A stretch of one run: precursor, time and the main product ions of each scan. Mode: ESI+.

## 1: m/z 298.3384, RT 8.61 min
strong (>30%): 228.2308
medium (5-30%): 266.1216 285.1656 102.0909 121.1028 221.2265 227.0628 111.1107 118.8750 296.1333 144.1447 169.1222 251.1931 177.1127 233.1118 98.8536 257.2469

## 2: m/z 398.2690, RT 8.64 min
strong (>30%): 295.2624 380.3150
medium (5-30%): 296.2639 381.3189 395.3612 349.1957 269.1118 297.2709 201.0013
weak (<5%): 380.3929 284.1276 215.1451 354.2250 338.2168 367.1741 380.0631 191.0197 376.7534 239.1049 243.9489 331.1631 285.1656 156.0173 159.1172 349.1692 133.0999 140.9846 267.1225

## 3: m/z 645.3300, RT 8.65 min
strong (>30%): 537.2231 538.2283
medium (5-30%): 581.2118 285.2415 601.2905 627.2464 582.2100 511.2426 602.4148 275.1206 603.2761 533.2495 642.4218 556.2366 461.2755 529.2452 534.2625 572.2376 628.2501 499.2140 643.5045 480.3908 305.0935 311.1715 625.4271 98.0678 164.0268 171.1208

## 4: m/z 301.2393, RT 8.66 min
strong (>30%): 258.2480 257.2457 281.1874
medium (5-30%): 299.3183 239.2342 276.2685 111.1149 171.1390 277.2740 259.2521 132.0962 298.3126 299.1331 251.1963 283.1764 299.1890 241.2298 284.1819 240.2338

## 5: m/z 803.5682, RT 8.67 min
strong (>30%): 491.2572 419.3214 715.4014 495.2953 716.3990 406.3290 634.3632 785.4750 420.3253 307.2230 551.2747
medium (5-30%): 563.2778 786.4924 295.1907 301.2082 673.3948 481.2018 415.1459 619.3414 497.2342 627.1851 443.1770 175.1136 519.2940 407.2027 801.4680 383.2432 551.4305

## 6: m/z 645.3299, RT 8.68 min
strong (>30%): 537.2245 538.2288
medium (5-30%): 581.2161 555.2333 572.2374 582.2148 627.2537 533.2547 528.2358 522.2151 499.2094 523.1905 642.4135 583.2158 602.4189 557.2132 285.2351 582.4274 511.2499 629.2702 608.4374 573.2283 509.2381 513.2174 601.2836 643.3845 539.2302 498.1937

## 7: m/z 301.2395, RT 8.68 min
strong (>30%): 258.2497 257.2447 240.2382
medium (5-30%): 276.2595 259.2531 275.2594 153.1246 239.2374 299.1238 96.0875 261.1732 281.1108 101.0601 178.0277 138.1378 173.1286 174.1617 207.0872 201.1905 202.1825 123.1149 277.2637 284.1739 103.0725 135.1187 149.1255 166.1593 176.0868

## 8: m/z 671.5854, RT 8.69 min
strong (>30%): 275.1607 625.5182 315.1928 626.5183 235.1295 344.2313
medium (5-30%): 345.2357 343.2220 234.1592 276.1627 316.1947 274.1903 668.2537 669.4167 235.1641 301.2137 362.2339 236.1349 361.2253 594.2198 604.1863 555.4642 156.1044 209.0362 346.2418 306.1965 560.3107 628.5067

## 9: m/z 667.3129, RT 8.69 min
strong (>30%): 625.5182 275.1591 315.1944 274.1930 305.2426 343.2193
medium (5-30%): 235.1290 664.3259 513.2267 194.1265 276.1624 519.2580 345.2372 344.2230 559.2004 604.3087 626.5101 301.2062 419.1799 593.2090 283.2546 304.2704 413.3659 303.2044 590.0168 603.1873 439.2230 576.4072

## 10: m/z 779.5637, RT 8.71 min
strong (>30%): 777.4742 731.4307
medium (5-30%): 551.2759 469.2719 732.4391 776.4699 553.2960 470.2795 301.2089 485.2661 692.4131 567.3113 243.0828 495.2884 555.3148 477.2076 733.4430 609.3492 552.2789 641.3937 523.2484 495.2574 325.2817 568.3284 196.1364 390.1306 693.3997 159.1177

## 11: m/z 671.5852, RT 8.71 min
strong (>30%): 275.1625 625.5141 315.1916 626.5192
medium (5-30%): 627.5187 276.1638 234.1589 345.2364 343.2270 223.1291 316.1971 235.1285 344.2288 290.1915 669.4698 133.0619 669.3793 274.1888 406.3281 668.3915 314.0886 235.1589 669.3294
weak (<5%): 539.3882 148.1228 237.1368 239.2314 666.7681

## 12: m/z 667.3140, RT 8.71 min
strong (>30%): 275.1619 625.5150 315.1942 235.1309 343.2233
medium (5-30%): 234.1575 665.4307 626.5065 621.2046 344.2295 595.1616 376.2248 665.4704 305.2442 419.1108 603.2058 163.1590 145.1005 97.0223 200.1279 287.1992 506.2358 225.1779 311.1682 316.1993 535.2782 207.0959 345.1545

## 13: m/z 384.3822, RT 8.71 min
strong (>30%): 352.3197
medium (5-30%): 353.3243 366.3329 313.2089 296.1956 257.1609 367.3365 120.1076 331.2106 368.3373 295.1964 169.0603 155.0694 301.2167 314.2073 364.1948 298.2228 317.2073 130.0799 356.2258
weak (<5%): 207.0816 353.7438 135.1118 283.2670 382.4376 128.9431 214.2559 352.3600

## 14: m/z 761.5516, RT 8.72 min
strong (>30%): 469.2752 759.4534 534.2759 313.2429
medium (5-30%): 313.2723 533.2780 309.2429 285.2464 470.2772 406.3276 345.2524 211.2060 205.1731 583.4272 419.3187 409.3382 316.1977 147.0913 757.4274 270.2968 535.2668 299.0620 308.1323 322.2490 149.1329 159.1099 592.4075 724.5165

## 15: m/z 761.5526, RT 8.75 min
strong (>30%): 469.2780 533.2693 285.2383 470.2783 583.4303 331.2234
medium (5-30%): 759.4528 534.2728 467.2444 136.1268 148.0825 147.1227 131.0691 229.1127 373.2547 461.1006 257.1961 410.2243 607.4486 251.1856 578.3201 243.1190 216.1388 322.2204 516.3329 288.9081 475.3315 487.3770

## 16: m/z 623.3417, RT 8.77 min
strong (>30%): 559.2368 476.2343 552.2637 605.2693 503.2417 621.4186 550.2554 543.2456 549.2522 352.2165 515.2512 532.2349 531.2316 494.2749 521.2491 553.2655 620.4208 551.2584 616.0370 621.4562 302.2085 574.3879 477.2224 506.7372 173.1311 230.1620 289.1820 459.2248

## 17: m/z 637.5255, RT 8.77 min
strong (>30%): 593.4357 594.4378 595.4381 301.2119 594.2830 561.2179
medium (5-30%): 512.2305 163.0776 468.2168 537.2374 301.9042 415.1925 489.4525 528.2386 508.2434 169.9748 226.9460 569.1537 536.2434 566.2756 92.0558 311.2172 514.7353 270.1003 535.7384 349.1848 500.2358 503.1910

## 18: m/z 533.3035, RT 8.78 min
strong (>30%): 507.2734 447.2135 435.2508 461.2269 433.1976 506.2270 434.2484 436.2534 463.2841
medium (5-30%): 474.2404 461.2656 448.2210 464.2827 448.2646 508.2758 419.2177 519.3441 518.2245 319.2231 249.1097 517.2577 185.0982 383.7928 433.2424 446.2657 477.3291 355.0885 519.2280

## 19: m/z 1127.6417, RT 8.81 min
strong (>30%): 535.2684 593.2750 536.2708
medium (5-30%): 594.2744 533.2557 537.2763 534.2540
weak (<5%): 557.2379 595.2781 538.2809 507.2794 596.2754 593.4517 243.9450 535.8702 580.2237 594.2151 430.9091 462.1394 268.1807 277.0716 535.1828 535.1215 539.3032 437.2109 1125.7020 247.9803 601.2121

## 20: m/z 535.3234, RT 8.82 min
strong (>30%): 507.2753 447.2170 435.2538 434.2458 508.2782
medium (5-30%): 433.2021 506.2301 436.2569 533.2535 448.2201 461.2320 462.2374 463.2842 509.2775 520.2447 434.2041 405.2063 419.2205 448.2579 437.2621 420.2273
weak (<5%): 517.2585 489.2623

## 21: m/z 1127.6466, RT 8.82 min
strong (>30%): 535.2692 593.2761 536.2726
medium (5-30%): 594.2776 533.2527 537.2743
weak (<5%): 538.2721 534.2552 593.3644 595.2889 580.2344 141.0959 593.8306 596.2899 429.1637 442.0972 273.1834 533.1671 534.4130 536.0750 748.4395 760.5028 474.1998 534.0312 1125.5098 308.1253 653.3936 587.2024

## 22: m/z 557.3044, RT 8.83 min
strong (>30%): 285.2450 555.3139 281.0942 419.2657 555.4301 133.0977 275.2231 475.2924 197.0991 424.8911 388.7326 424.2064 439.4215 171.1170 432.3067 536.6465 237.9803 513.2563 305.1737 503.3967 514.1783 515.3386 539.2394 304.8262 300.2297 352.1699 540.3962 327.1939

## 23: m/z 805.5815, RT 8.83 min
strong (>30%): 803.4899 677.3939 715.4143 551.2742 675.3727 493.2700
medium (5-30%): 385.2134 716.4097 198.0221 537.3151 498.3152 690.8135 335.2155 605.3170 97.0262 131.0600 313.2701 519.2961 633.3755 775.8521 343.1426 801.9478 197.1410 497.3084 291.1483 301.0958 468.2084 566.3044

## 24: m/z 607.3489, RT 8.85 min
strong (>30%): 533.2524 535.2672 536.2713
medium (5-30%): 534.2558 461.2301 519.2412 462.2367 460.2254 447.2161 537.2703 489.2692 431.1883 550.2521 434.2461 506.2283 448.2189 505.2184 433.2321 507.2724 459.2196 462.2827 475.2446 499.2416
weak (<5%): 435.2490 561.2531 474.2432 492.2502 578.2498

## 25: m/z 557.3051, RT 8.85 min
strong (>30%): 555.2776 499.8892 285.2382 472.2779 355.0664 445.7913 379.2068 464.2598 93.0648 513.2552 162.0831 195.1372 555.2119 279.1925 385.1550 539.3192 331.2163 532.2166 185.1173 220.9280 301.2099 315.1441 472.4034 503.2942 361.2313 554.3214 107.0890 555.4391

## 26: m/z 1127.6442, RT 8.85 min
strong (>30%): 535.2692 536.2719
medium (5-30%): 593.2753 594.2807 537.2725 533.2460 595.2811
weak (<5%): 315.1971 535.3405 460.2296 609.2797 691.1799 557.2574 579.2324 762.9966 672.4999 535.4534 593.0520 657.7094 1126.0867 104.9907 535.4894 574.4362 590.3896 596.2936 668.3109 671.4578 776.5177

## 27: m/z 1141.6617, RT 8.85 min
strong (>30%): 535.2692 607.2910 608.2938 536.2718
medium (5-30%): 609.2950 537.2736 533.2526
weak (<5%): 610.2960 534.2574 607.3867 535.4084 606.2866 535.4637 519.8934 611.3615 327.2409 189.1242 607.1645 539.2662

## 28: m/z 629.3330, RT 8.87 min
strong (>30%): 539.2397 540.2429
medium (5-30%): 510.2022 541.2488
weak (<5%): 524.2181 511.2169 543.2547 583.2300 178.1421 525.2282 585.3526 271.0597 607.3069 209.1199 288.2019 429.3702 565.4244 585.2586 276.1651 358.1216 464.2386 616.7690 627.4845 149.0893 536.8728 551.3364 625.7554 421.4079

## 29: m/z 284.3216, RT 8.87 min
strong (>30%): 207.0989 247.2385 172.1770 173.1523 115.0702 167.1434 179.1741 191.1769 173.1288 185.8790 265.2528

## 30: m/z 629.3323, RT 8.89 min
strong (>30%): 539.2402 540.2424
medium (5-30%): 510.1985 541.2524 583.2296
weak (<5%): 537.2212 584.2310 627.2755 525.2215 511.2045 521.2232 524.2129 542.7444 370.2315 538.2281 398.1943 536.3333 419.2688 583.1874 556.2369 467.3866 520.2338 520.7559 137.1318 172.0986 268.1744 280.2209 303.2094

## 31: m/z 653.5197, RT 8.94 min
strong (>30%): 609.4290 226.9525 375.2492
medium (5-30%): 341.1288 651.2639 493.3740 555.7833 651.3263 343.1459 227.1438 549.2395 650.8572 301.2025 355.2047 357.1012 614.4142 531.9449 649.5074 563.2582 602.8172 175.1426 319.2229 342.2176 353.2246 545.2778 593.4922 217.0963 236.8394

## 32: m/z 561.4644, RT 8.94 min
strong (>30%): 285.2379 333.2025 331.2272 187.1152 145.0996 238.2196 533.2556 420.7212 331.1542 543.4300 270.1427 559.5636 184.1220 362.9158 530.2756 332.2339 288.1980 386.8669 501.4559 558.2471 559.3649 495.3030 491.8943 524.4764 365.3232 541.3445
medium (5-30%): 436.3082 508.0009

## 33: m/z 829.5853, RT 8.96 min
strong (>30%): 825.9687 761.4797 827.6085 519.2944 783.4493 301.0852 702.4333 243.0814 413.2928 741.4428 591.3268 663.3978 329.1209 414.1833 430.9420 585.4045 713.4357 374.1199 701.4310 315.0766 343.1386 759.4525 773.5914 325.2169 441.2645 339.1873 796.8944 175.1479

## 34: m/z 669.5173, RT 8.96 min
strong (>30%): 625.5162 275.1594 626.5172 344.2293 276.1634 315.1926 316.1953
medium (5-30%): 273.1817 275.1906 345.2361 343.2281 667.3987 627.5118 235.1267 158.9691 667.4434 264.1742 119.0552 234.1597 346.2568 646.3719 274.1877 321.2599 329.1439 301.2114 149.1356 249.1504 249.1818

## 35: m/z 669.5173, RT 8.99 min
strong (>30%): 315.1924 625.5168 275.1612
medium (5-30%): 626.5133 234.1583 344.2278 276.1667 274.1934 343.2236 345.2398 235.1289 627.5144 339.1839 226.9483 171.1313 319.2801 349.1737 287.2025 316.1935 667.3729 240.1648 261.9700 305.2410 430.9092 484.3948 227.9485 239.1759 516.4387

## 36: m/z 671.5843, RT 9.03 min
strong (>30%): 315.1893 275.1599 669.4541 625.5142 234.1590 626.5192
medium (5-30%): 316.1956 274.1906 345.2406 361.2357 343.2245 344.2299 627.5268 236.1406 276.1677 317.2061 235.1403 304.2740 287.1978 515.4335 555.4725 607.2917 273.1810 223.1259 480.1028 629.8796 668.3996 145.1021

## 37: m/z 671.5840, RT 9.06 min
strong (>30%): 625.5155 669.4509 275.1597 315.1918 234.1606 626.5145
medium (5-30%): 274.1886 276.1638 235.1289 343.2269 344.2301 316.1964 515.4453 303.1948 555.4673 556.4700 193.1186 345.2307 304.2686 657.4995 627.5199 263.1645 346.2396 668.6073 415.2128 669.9626 235.1602 382.2972

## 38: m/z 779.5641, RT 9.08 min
strong (>30%): 777.4729 611.3366 469.2719 612.3447
medium (5-30%): 301.0881 541.2960 613.3494 373.1126 385.1835 762.4771 761.4816 285.2357 470.2793 641.3765 315.1013 243.0848 415.1614 443.1827 528.2924 181.0438 286.2421 555.3051 613.3800 201.0364 644.3713 343.1295 471.2732 205.0818

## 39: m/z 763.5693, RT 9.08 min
strong (>30%): 469.2767 470.2765 535.2870 761.4749 536.2837
medium (5-30%): 584.4527 313.2729 243.0879 111.1149 538.2932 425.2233 496.3047 201.0393 285.2540 301.1233 510.2688 647.7593 125.0923 147.1123 567.3464 615.3507 696.3474 86.8782 310.1965 509.2585 165.1553 325.2385 503.3607

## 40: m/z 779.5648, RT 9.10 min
strong (>30%): 777.4695 469.2764 541.2964 611.3462 301.0892 373.1090 185.0399 651.4039 612.3483 644.3774
medium (5-30%): 761.4821 762.4854 385.1845 470.2795 652.4128 241.0669 597.3579 612.3848 226.9497 555.3124 415.1527 485.2357 243.0788 560.2807 641.4010 443.1912 349.2331 371.1779

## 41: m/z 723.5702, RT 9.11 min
strong (>30%): 561.4474 285.2410 562.4506
medium (5-30%): 211.2038 226.9541 259.2072 241.1915 133.0985 480.3908 149.0965 670.4783 260.2071 705.4954 559.4377 391.2360 346.2535 576.4649 286.2406 212.2141 287.2480 719.7838 225.1063 331.2328 495.2859 161.1309 331.2090 173.0397 321.2112

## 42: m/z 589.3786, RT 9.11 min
strong (>30%): 587.4283 477.2580 477.1967 351.1174 589.3812 375.2480 170.9779 479.2531 181.1586 383.1657
medium (5-30%): 569.4438 141.9410 478.1999 544.2753 276.1153 212.0277 277.2109 291.2434 297.0728 311.2807 315.1830 250.1160 294.1133 503.2123 105.0681 533.2637 117.0704 173.0135

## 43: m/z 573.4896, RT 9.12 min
strong (>30%): 159.1224 161.1117 464.3669 571.5372 273.2328 401.1382 277.2151 453.3904 363.9557 461.2931 525.8771 233.1577 557.4384 474.3733 526.3746 571.3334 137.0921 354.2007 425.1456 507.8132 541.4331 331.2234 413.3338 570.4890 555.4932 570.5698 285.2384 217.0995

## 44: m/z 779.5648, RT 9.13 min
strong (>30%): 469.2780 652.4114 541.2949 651.4073 301.0869 761.4758 373.1064 611.3734 542.2975
medium (5-30%): 185.0411 371.1647 583.3424 315.1035 597.3561 691.4296 569.3280 653.4142 692.4454 777.4816 285.2413 425.2135 443.1872 684.4037 470.2701 669.4126 733.4419 513.2624 685.4216

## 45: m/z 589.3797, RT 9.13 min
strong (>30%): 587.4288 477.2551 477.1926 573.4398 171.1236 351.1153 170.9767 277.2176 135.0818 478.2714 165.0915 406.9382 490.7085 525.3115 171.0117 182.9092 464.3327 479.3795 334.1563 351.2892 187.0310 479.2793 354.1970 503.2027 197.1578 375.2632 500.3743 161.1269

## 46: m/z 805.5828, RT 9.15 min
strong (>30%): 803.4948 703.4037 678.4098 717.4134 497.3095 565.3019 498.3112 371.1550 677.3746 509.2655 757.4474 200.2238 582.3042 679.3760 305.1740 79.0573 580.4329 621.3539 277.2078 560.5375 146.0218 361.0991 789.6041 226.9565 227.9517 543.3622 397.1508 314.2688

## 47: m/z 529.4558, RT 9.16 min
strong (>30%): 182.1216 247.1446 187.1346 260.0669 285.2468 295.1998 166.0287 146.1012 393.0529 495.2286 421.1343 300.1299 326.1979 511.3849 525.8546 210.1803 302.1190 347.1356 288.1276 527.2947 527.3805 526.2801

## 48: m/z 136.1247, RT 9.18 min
strong (>30%): 121.0889
medium (5-30%): 122.0913 134.0952 132.1400 120.0791 94.8996 96.8539 107.0706 121.1162 106.0642 117.9603

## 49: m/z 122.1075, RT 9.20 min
strong (>30%): 107.0717 106.0635 82.8783
medium (5-30%): 108.0758

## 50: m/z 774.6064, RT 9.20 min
strong (>30%): 653.3869 733.4501 693.4142 772.5020 654.3923 771.4865 469.2764 761.4716
medium (5-30%): 301.0844 259.2054 264.1653 703.4353 543.4409 147.1280 349.2281 734.4538 561.4511 158.9684 447.2946 472.3263 611.3681 226.9482 412.3561 465.1615 285.2429 561.4997 437.2994 318.1298

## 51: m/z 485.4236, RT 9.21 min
strong (>30%): 482.5222 304.1948 482.4457 315.2047 213.0115 328.1600 483.2334 403.2541 157.1383 336.8395 449.3004 425.8237 241.2738 307.1068 469.3943 267.1591 204.1088 471.3321 364.2829 483.4725 270.1402 121.1010 197.0045 429.2759 468.3687 483.3290

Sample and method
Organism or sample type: Cyanobacteria
Acquired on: maXis
Preparation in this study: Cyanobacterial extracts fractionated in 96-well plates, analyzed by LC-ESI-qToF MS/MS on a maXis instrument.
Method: LC-ESI-qToF MS/MS, maXis
Title: Cyanobacteria
MassIVE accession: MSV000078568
